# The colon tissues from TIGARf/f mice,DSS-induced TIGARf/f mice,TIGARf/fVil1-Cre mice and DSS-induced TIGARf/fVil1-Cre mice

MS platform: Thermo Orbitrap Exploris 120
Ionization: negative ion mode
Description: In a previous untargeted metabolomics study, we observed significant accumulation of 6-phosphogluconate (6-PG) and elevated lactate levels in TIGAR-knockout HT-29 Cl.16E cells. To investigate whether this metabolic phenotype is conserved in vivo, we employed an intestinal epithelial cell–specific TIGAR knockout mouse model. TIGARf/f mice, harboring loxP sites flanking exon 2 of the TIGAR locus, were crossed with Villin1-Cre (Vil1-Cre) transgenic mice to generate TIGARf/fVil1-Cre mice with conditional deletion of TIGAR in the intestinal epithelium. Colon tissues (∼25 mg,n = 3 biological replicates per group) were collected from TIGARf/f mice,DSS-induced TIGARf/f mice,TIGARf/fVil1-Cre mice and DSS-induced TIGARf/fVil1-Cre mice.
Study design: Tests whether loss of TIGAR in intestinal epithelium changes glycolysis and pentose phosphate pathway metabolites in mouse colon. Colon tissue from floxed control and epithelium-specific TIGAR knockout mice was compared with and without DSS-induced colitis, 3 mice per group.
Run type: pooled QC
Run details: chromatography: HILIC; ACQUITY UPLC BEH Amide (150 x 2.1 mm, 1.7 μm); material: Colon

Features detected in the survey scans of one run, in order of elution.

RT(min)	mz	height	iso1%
7.77	116.929	2.8e5	-
7.77	112.052	1.1e5	-
7.78	78.959	1.9e5	-
7.78	72.993	5.6e4	-
7.78	110.985	5.6e4	-
7.78	128.036	4.7e4	-
7.78	71.014	1.7e5	-
7.78	136.892	1.7e5	-
7.78	103.004	6.8e4	-
7.78	96.970	4.0e4	-
7.79	94.981	1.5e5	-
7.79	75.009	8.7e4	-
7.79	87.009	4.7e4	4
7.79	76.970	3.9e4	-
7.79	126.031	3.8e4	-
7.80	118.993	3.9e4	-
7.81	112.052	1.1e5	-
7.81	98.025	6.5e4	-
7.82	80.002	9.0e4	-
7.82	96.960	7.1e4	-
7.82	112.999	4.0e4	-
7.82	104.013	3.4e4	-
7.84	134.047	2.1e5	-
7.84	73.030	1.3e5	-
7.84	117.021	6.0e4	-
7.84	74.025	5.5e4	-
7.85	124.002	3.3e4	-
7.85	96.970	5.1e4	-
7.85	148.970	4.9e4	-
7.86	127.001	4.1e4	-
7.86	130.992	3.6e4	-
7.86	111.020	7.0e4	-
7.87	117.929	3.4e4	-
7.87	98.956	4.0e4	-
7.88	112.923	7.2e4	-
7.88	136.892	2.0e5	-
7.88	88.040	1.7e5	-
7.88	73.030	1.3e5	-
7.88	155.002	5.4e4	-
7.89	93.009	5.4e4	-
